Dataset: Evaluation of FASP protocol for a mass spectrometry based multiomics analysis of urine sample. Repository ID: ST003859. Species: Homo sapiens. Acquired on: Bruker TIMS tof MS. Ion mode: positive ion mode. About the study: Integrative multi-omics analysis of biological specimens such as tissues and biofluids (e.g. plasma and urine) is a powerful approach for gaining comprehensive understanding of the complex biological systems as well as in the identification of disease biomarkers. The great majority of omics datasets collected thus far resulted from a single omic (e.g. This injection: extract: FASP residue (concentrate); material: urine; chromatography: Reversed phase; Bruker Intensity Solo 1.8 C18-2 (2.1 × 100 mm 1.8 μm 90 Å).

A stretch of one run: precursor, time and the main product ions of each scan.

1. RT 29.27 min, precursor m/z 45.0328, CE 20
mz	40.1019
I(rel)	10000

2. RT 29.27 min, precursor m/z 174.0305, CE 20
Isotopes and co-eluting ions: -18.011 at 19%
mz	43.4744	45.4785	48.8566	74.9959	90.6255	127.1322	157.4563
I(rel)	10000	10000	10000	10000	10000	10000	10000

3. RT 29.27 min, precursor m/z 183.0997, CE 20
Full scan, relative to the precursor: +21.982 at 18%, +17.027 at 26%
mz	77.9786	91.1620	112.9539	170.9515
I(rel)	10000	10000	10000	10000

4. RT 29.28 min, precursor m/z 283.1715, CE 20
mz	41.0381	43.0529	45.0336	45.0430	57.0317	57.0691	58.0730	67.0567	71.0862	81.0702
I(rel)	4158	4355	7329	10000	4951	5547	7227	5645	4653	5146

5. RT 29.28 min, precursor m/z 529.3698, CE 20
mz	92.9232	122.0657	224.9025	229.8128	299.2122	314.1626	359.8113	373.8004
I(rel)	1801	10000	1801	1801	1801	1801	3799	1801

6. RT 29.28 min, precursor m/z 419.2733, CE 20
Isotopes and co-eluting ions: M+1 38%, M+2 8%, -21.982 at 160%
mz	89.9893	119.0200	149.0207	156.1769	172.8143	191.0401	254.0767	255.7781	288.8763	419.2737
I(rel)	1957	1957	8262	1957	1957	1957	2174	1957	6304	10000

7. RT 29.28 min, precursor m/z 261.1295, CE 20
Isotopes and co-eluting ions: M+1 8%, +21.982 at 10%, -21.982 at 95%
mz	50.0801	85.0987	91.8807	130.8936	135.8542	172.9465	189.9903	202.9153	215.1788	261.1286
I(rel)	5957	1915	1915	1915	1915	1915	8936	1915	3831	10000

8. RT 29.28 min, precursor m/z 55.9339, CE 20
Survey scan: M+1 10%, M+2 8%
mz	41.2376	53.7178	55.9339
I(rel)	2500	2500	10000

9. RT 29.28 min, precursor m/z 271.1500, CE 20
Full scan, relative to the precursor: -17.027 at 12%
mz	42.0417	43.0538	220.9226	221.0535	224.1912	226.9246
I(rel)	10000	6787	1608	1608	1608	1608

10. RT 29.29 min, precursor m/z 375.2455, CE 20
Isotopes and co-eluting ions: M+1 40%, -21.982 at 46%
mz	129.9868	154.9732	210.9977	273.0787	277.2501	278.9115	292.7121	303.8902	312.2959	375.2446
I(rel)	2067	503	1732	503	503	2067	503	2179	1787	10000

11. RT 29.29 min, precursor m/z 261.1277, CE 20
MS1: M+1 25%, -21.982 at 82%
mz	48.9775	118.9416	120.9171	147.9903
I(rel)	1552	10000	1552	1552

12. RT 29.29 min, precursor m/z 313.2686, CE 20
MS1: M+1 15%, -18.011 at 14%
mz	100.0988	176.9235	181.0975	263.2777
I(rel)	1765	7842	10000	1765

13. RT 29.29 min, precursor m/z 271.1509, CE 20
mz	53.0391	69.2259	70.9562	103.6906	110.5778	112.2201	127.2226	133.4377	140.2027	201.9205
I(rel)	8037	1765	10000	1765	1765	1765	1765	1765	1765	7646

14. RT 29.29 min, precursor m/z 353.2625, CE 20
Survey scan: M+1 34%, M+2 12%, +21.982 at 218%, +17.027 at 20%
mz	45.0328	57.0735	73.0246	85.1013	120.0786	180.2313	244.9385	258.9703	276.8914	291.8817
I(rel)	10000	3171	4268	2744	549	549	3049	549	1586	1830

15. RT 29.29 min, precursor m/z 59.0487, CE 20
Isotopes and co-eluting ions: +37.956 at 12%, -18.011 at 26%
mz	53.4807	53.5336
I(rel)	10000	10000

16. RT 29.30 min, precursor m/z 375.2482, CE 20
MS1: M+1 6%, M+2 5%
mz	121.0139	180.8844	240.0994	269.0832	290.1952	318.1107	331.0970	375.2481
I(rel)	262	816	262	262	262	350	262	10000

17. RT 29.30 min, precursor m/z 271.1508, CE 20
mz	45.0332	57.0690	132.9024
I(rel)	10000	9067	8140

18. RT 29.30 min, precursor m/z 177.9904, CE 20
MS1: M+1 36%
mz	66.9075	76.2891	116.3991	124.7633	169.8969	170.0321
I(rel)	10000	10000	10000	10000	10000	10000

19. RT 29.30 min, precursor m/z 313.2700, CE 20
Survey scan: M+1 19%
mz	45.0323	92.0554	261.8261	272.2637	284.1810
I(rel)	10000	7231	1384	1384	1384

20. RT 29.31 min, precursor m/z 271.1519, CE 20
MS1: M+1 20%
mz	55.9341	101.1078	133.8265	169.1029	242.7418
I(rel)	10000	4285	4761	4285	4285

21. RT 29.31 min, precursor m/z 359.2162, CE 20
mz	61.0374	64.9702	113.9181	165.9017	167.1404	217.0200	220.9296	252.7581	265.9135	359.2151
I(rel)	6626	1125	1125	6748	5249	1125	1125	1125	3875	10000

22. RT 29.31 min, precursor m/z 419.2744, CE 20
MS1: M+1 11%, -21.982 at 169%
mz	166.1263	205.1424	230.9006	336.7752	419.2734
I(rel)	4460	1216	1216	1216	10000

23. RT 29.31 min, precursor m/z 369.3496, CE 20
mz	41.0380	57.0772	86.1025	107.0855	107.0984	121.0973	173.1289	174.0536	279.9364	369.3492
I(rel)	10000	9648	5791	9297	2456	6143	8945	5615	5615	5088

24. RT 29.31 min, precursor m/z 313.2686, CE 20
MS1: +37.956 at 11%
mz	89.0599	107.9328	257.2451	263.2318	271.2123	292.9541	298.9479
I(rel)	10000	1154	5513	1154	5259	1154	4358

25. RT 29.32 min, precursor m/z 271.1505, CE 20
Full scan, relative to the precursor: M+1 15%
mz	45.0323	70.9073	153.1861	221.2778	254.2623
I(rel)	10000	1731	1731	1731	6729

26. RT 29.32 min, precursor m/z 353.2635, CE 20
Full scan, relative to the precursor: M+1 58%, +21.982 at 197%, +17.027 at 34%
mz	45.0344	57.0772	160.7631	174.5875	204.8361
I(rel)	7925	10000	1698	1698	6226

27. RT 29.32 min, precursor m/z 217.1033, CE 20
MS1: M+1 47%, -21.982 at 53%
mz	56.9421	139.1773	158.9711	188.0798	192.1540	217.1013
I(rel)	10000	2433	9189	2433	2433	10000

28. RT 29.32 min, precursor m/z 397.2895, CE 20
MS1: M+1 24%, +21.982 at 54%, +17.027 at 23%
mz	43.0573	45.0326	57.0701	71.0841	73.0270	147.0795	209.1121	271.1546	294.9802	355.1800
I(rel)	2405	10000	2194	3501	2109	1941	2448	2913	2448	2321

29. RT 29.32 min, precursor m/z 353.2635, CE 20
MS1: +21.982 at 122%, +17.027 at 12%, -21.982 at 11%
mz	73.0271	136.9533	146.8964	228.8867	286.7941	292.2341	328.6505
I(rel)	8652	9424	5386	10000	1731	6348	1731

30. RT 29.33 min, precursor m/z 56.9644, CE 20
mz	40.6011
I(rel)	10000

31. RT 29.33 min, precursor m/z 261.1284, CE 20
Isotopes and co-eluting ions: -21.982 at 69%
mz	61.0395	82.5718	100.9415	261.1262
I(rel)	3586	621	2275	10000

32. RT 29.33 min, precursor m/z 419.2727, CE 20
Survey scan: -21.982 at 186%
mz	95.0687	278.2612	305.9210	310.7841	419.2693
I(rel)	1552	1552	5347	1552	10000

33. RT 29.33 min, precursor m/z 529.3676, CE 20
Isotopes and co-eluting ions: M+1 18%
mz	41.0378	121.0629	133.0822	184.2157	186.9091	207.1374	374.1956	388.9502	404.9890	442.8456
I(rel)	10000	7031	5469	1406	1406	9062	1406	1406	1406	5781

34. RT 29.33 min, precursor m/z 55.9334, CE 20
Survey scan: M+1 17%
mz	55.6212	55.9338
I(rel)	435	10000

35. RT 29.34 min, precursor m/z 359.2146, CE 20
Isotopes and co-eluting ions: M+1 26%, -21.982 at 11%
mz	70.9417	129.9297	160.8349	171.1447	187.0986	319.0174
I(rel)	1154	2693	1154	1154	10000	1154

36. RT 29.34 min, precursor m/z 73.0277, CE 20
mz	55.9352
I(rel)	10000

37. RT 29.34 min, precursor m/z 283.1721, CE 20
mz	41.0443	45.0346	55.0530	57.0322	57.0698	61.0384	121.0991	177.0318	183.9111	254.9519
I(rel)	4795	10000	7534	5342	4795	10000	5752	6025	4246	8081

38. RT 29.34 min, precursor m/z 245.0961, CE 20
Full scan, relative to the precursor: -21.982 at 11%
mz	43.0535	57.0689	122.8362	131.0446	162.8968	243.0553
I(rel)	10000	5659	1698	6982	6982	1698

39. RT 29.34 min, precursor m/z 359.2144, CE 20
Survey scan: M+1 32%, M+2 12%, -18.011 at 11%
mz	86.9178	167.9196	187.9145	191.9162	218.8018	244.8797	261.0789	295.1750	359.2151
I(rel)	1285	1285	5000	6714	1285	2715	1285	1285	10000

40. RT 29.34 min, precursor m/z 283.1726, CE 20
mz	41.0380	45.0336	49.8814	53.0380	65.7758	100.5049	119.6037
I(rel)	2739	10000	374	1619	374	374	374

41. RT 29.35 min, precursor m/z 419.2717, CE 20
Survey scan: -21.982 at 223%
mz	85.8864	114.9591	204.8655	296.8929	357.0840	419.2720
I(rel)	1608	5894	10000	7681	1608	8213

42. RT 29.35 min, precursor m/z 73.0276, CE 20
mz	55.9346	60.2355
I(rel)	10000	1216

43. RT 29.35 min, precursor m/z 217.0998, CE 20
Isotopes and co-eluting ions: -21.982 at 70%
mz	56.9419	114.9817	138.0134	199.7752	212.9044	217.1028
I(rel)	8354	10000	1140	1140	1140	3164

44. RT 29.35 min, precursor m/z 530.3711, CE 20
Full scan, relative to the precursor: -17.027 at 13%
mz	68.9059	90.1056	165.0884	276.8318	345.1274	359.1993	366.9343	425.0590	442.3228	500.7761
I(rel)	2094	2094	6279	8604	2094	10000	2094	2559	5581	6514

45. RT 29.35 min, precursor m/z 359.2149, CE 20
mz	57.0700	85.1005	87.9495	165.8995	226.7731	272.7100	289.0853	341.2342	359.2201
I(rel)	5874	10000	1428	5239	1428	1428	8413	6348	10000

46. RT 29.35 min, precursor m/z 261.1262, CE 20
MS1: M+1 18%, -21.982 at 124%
mz	91.1020	126.9391	145.8414	261.1274
I(rel)	3914	3914	3914	10000

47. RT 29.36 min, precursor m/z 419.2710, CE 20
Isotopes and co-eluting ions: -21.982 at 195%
mz	61.0382	115.0548	132.0903	168.1355	237.8883	238.7642	346.3198	419.2722
I(rel)	4553	2856	804	804	804	804	804	10000

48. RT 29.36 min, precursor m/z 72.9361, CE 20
mz	55.9341
I(rel)	10000

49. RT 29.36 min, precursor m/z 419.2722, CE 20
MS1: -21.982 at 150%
mz	200.9187	239.1554	284.0439	285.9167	350.6504	350.8035	379.0699	392.7349	419.2726
I(rel)	1837	10000	4695	6733	1837	1837	1837	1837	8164

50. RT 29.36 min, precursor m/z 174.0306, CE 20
mz	52.3534	52.4285	55.9332	64.6791	72.9376	73.1468	87.4638
I(rel)	2500	2500	10000	2500	7222	2500	2500

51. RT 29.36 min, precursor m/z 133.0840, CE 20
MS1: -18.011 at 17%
mz	44.0504	79.3615	106.1635
I(rel)	10000	2195	2195

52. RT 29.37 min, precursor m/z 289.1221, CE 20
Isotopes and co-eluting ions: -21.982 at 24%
mz	113.1845	113.4488	144.0966	146.7082	166.8540	282.4402
I(rel)	10000	10000	10000	10000	10000	10000

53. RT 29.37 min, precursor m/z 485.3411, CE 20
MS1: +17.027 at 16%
mz	43.0586	45.0356	121.0624	133.0854	247.2019	270.8553	271.1497	315.1972	390.8139	406.8039
I(rel)	4751	10000	9375	6748	5376	4751	4375	4500	2625	7251

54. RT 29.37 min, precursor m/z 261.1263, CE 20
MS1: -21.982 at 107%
mz	43.0184	54.9844	68.0877	68.9203	98.9726	149.0093	155.0946	218.0400
I(rel)	9360	7021	1915	1915	10000	2340	1915	1915

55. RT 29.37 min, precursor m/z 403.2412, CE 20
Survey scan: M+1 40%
mz	235.1810	320.2509	359.2673	403.2369
I(rel)	1140	1140	1140	10000

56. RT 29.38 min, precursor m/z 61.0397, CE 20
mz	41.7123	45.5113	50.4782
I(rel)	10000	10000	10000

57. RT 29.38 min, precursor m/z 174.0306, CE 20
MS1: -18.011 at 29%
mz	41.5257	84.5400
I(rel)	10000	10000

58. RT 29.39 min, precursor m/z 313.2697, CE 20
mz	57.0698	265.2553	276.2461	307.7823
I(rel)	10000	1578	1578	1578

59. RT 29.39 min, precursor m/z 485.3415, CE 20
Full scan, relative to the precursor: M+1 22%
mz	43.0547	57.0685	163.1088	177.1117	236.1310	312.8775	315.1777	315.8195	383.2745	421.8588
I(rel)	8955	7017	5225	10000	4924	6416	4626	4031	2837	6719

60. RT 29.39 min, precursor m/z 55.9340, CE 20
mz	42.6165	55.9346
I(rel)	2903	10000

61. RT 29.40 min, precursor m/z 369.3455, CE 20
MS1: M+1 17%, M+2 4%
mz	45.0323	61.0393	86.9750	135.1150	354.1793
I(rel)	9521	10000	2142	9521	2142

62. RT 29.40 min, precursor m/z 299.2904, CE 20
mz	45.0341	69.0693	107.9981	138.9604	153.1294	209.9630	229.9516	260.8377	267.8676
I(rel)	7041	10000	1267	4648	6763	9014	7744	1267	1267

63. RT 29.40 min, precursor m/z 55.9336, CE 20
mz	55.9339
I(rel)	10000

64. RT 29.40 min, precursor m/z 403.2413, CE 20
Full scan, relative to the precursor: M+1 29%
mz	63.9606	76.6492	77.4909	84.6238	133.5866	186.2908	212.3956	269.6559	289.6707	342.2428
I(rel)	10000	10000	10000	10000	10000	10000	10000	10000	10000	10000

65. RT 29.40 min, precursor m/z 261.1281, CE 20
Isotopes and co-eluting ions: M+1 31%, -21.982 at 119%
mz	133.0589	148.9895	150.0161	158.9684	178.8915	261.1291
I(rel)	6978	6279	10000	8604	8604	9766

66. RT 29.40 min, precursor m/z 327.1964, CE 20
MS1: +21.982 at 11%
mz	51.9992	59.9236	73.0283	75.0185	121.0626	150.9128	292.8950
I(rel)	1875	1875	9790	3542	10000	6040	1875

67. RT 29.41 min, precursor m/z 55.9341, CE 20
mz	50.4715	55.9335
I(rel)	1154	10000

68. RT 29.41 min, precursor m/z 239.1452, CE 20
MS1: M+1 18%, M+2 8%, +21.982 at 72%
mz	43.0547	45.0329	143.0384	147.9793	184.9888
I(rel)	7666	10000	1606	2263	2043

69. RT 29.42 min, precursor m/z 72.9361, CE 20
mz	91.9199	148.9076	172.6160	178.3960	210.6537	394.7215	398.8133	424.5487	589.0900	589.9067
I(rel)	10000	10000	10000	10000	10000	10000	10000	10000	10000	10000

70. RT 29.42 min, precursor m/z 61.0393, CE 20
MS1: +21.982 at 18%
mz	51.2674
I(rel)	10000

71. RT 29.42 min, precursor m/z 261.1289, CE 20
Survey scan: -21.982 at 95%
mz	44.0505	67.9322	153.1745	158.9699	229.8724	247.8619	261.1273
I(rel)	2094	2094	2094	8140	2094	2094	10000

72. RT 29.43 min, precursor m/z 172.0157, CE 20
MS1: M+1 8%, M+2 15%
mz	56.5937	145.9193
I(rel)	10000	10000

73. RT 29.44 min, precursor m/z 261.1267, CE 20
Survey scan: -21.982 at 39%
mz	43.0183	74.0124	131.0013	166.1847	174.9860	175.9389	225.0914	261.1302
I(rel)	6348	1923	8652	1731	10000	3655	6538	4038

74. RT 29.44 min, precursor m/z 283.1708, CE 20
mz	41.0381	43.0547	45.0325	45.0377	55.0528	57.0693	71.0844	73.0273	111.1154	239.1463
I(rel)	3223	3420	3157	4407	3486	10000	3552	3486	2500	2500

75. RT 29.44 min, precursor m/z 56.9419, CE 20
mz	55.9572
I(rel)	10000

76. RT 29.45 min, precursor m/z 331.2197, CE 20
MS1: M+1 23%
mz	43.0174	43.0528	130.9798	138.9602	165.8996	167.8967	198.9299	241.9177	290.9770	331.2218
I(rel)	6201	10000	9873	6582	4431	6074	3796	3672	3545	5947

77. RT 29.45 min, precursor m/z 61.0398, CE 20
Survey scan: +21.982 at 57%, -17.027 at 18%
mz	43.9848	50.0125
I(rel)	10000	2368

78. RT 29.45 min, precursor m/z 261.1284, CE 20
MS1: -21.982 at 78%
mz	83.0851	84.9363	105.0684	113.9315	143.0308	172.1579	245.2231	261.1273
I(rel)	9287	5894	1608	1608	5713	1608	6606	10000

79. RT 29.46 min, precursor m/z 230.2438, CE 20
mz	46.8152	53.6441	62.0594	66.6943	121.4466	127.7337	212.2332
I(rel)	1724	1552	8276	1552	1552	1552	10000

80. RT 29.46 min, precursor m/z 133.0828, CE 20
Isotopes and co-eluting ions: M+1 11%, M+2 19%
mz	42.5283	52.9762	101.5127
I(rel)	10000	10000	10000

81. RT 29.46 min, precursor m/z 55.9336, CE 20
mz	55.9349
I(rel)	10000

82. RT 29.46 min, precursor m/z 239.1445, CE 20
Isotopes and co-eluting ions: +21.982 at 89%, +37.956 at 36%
mz	40.9693	45.0339	55.0529	56.9398	125.9515	162.9743	163.9337
I(rel)	1372	10000	1921	1255	1569	1882	1569

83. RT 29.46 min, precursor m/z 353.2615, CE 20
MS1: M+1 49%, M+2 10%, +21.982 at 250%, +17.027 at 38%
mz	45.0345	61.0385	108.0341	177.1120	184.8370	239.7683	285.9696	289.8044	308.9471
I(rel)	6421	10000	1111	6543	1111	1111	1111	1111	1111

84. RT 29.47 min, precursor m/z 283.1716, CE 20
mz	45.3281	129.1252	143.7120	148.9651	163.0976	170.5572	191.2487	198.3560	204.0610	204.1306
I(rel)	1887	5850	1698	10000	6792	1698	1698	1698	1698	2264

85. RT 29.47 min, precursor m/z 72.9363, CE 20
mz	46.1220	53.0128	55.3695	55.9334	72.9343
I(rel)	2142	2380	2142	6431	10000

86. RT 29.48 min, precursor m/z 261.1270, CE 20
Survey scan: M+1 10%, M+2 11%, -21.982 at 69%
mz	69.0560	111.8507	141.9576	164.9692	230.7478	241.0087	261.1270
I(rel)	1875	1875	10000	6665	1875	1875	8960

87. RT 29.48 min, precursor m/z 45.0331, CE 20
mz	43.9504
I(rel)	10000

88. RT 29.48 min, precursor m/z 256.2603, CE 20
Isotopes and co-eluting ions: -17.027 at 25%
mz	41.0375	45.0325	73.0272	80.9643	167.0449	212.9338
I(rel)	2295	9346	1476	1476	1476	10000

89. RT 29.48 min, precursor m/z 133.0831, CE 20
mz	49.7383	52.0261	55.8395	81.4700
I(rel)	1608	10000	1608	1608

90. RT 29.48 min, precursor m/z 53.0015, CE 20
mz	42.5263	53.0024
I(rel)	1428	10000

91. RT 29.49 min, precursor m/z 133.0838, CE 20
mz	43.2137	53.8492	61.5675	108.1027
I(rel)	10000	10000	10000	10000

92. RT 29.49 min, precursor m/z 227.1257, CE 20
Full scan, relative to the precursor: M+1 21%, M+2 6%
mz	45.0325	46.0667	128.9892	129.1016
I(rel)	7002	10000	5601	1801

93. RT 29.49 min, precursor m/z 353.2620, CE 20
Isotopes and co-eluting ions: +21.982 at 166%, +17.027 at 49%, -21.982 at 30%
mz	45.0333	103.1280	178.9186	179.1253	247.0510	353.2634
I(rel)	9785	1915	8296	10000	1915	8086

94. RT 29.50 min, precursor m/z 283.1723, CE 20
mz	40.3332	43.0537	45.0322	50.8160	55.0529	57.0326	57.0698	59.0475	73.0285	89.0577
I(rel)	1059	6470	10000	1059	4824	2588	4707	3999	5059	10000

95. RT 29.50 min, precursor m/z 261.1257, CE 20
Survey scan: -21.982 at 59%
mz	48.9973	72.9375	78.9574	87.0204	159.9931	161.0398	203.0833	261.1277
I(rel)	1731	5576	1731	1731	9424	3655	4231	10000

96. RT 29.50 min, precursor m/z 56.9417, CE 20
mz	55.9475	56.9408
I(rel)	10000	8486

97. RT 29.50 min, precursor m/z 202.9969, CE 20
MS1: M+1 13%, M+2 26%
mz	53.8722	61.1464	88.8005	92.6114	97.3876	107.9981	115.5241	134.4710	154.5313	174.0891
I(rel)	2250	2250	2250	2250	2250	2250	2250	2250	2250	10000

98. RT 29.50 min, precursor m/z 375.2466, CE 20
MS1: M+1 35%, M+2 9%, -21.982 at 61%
mz	48.9467	60.0380	67.9218	140.0482	183.1166	283.3126	310.2579	325.6996	375.2457
I(rel)	581	581	581	1548	581	645	581	581	10000

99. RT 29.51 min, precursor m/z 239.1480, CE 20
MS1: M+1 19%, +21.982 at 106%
mz	45.0329	58.9530	69.0676	89.0598	97.8845	188.1488	230.1322
I(rel)	10000	2285	2629	3828	514	514	514

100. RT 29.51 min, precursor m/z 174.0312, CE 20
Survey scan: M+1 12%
mz	42.2030	51.5897	58.1172	62.9103	83.9399	104.8172	118.2531	147.5891
I(rel)	10000	10000	10000	10000	10000	10000	10000	10000
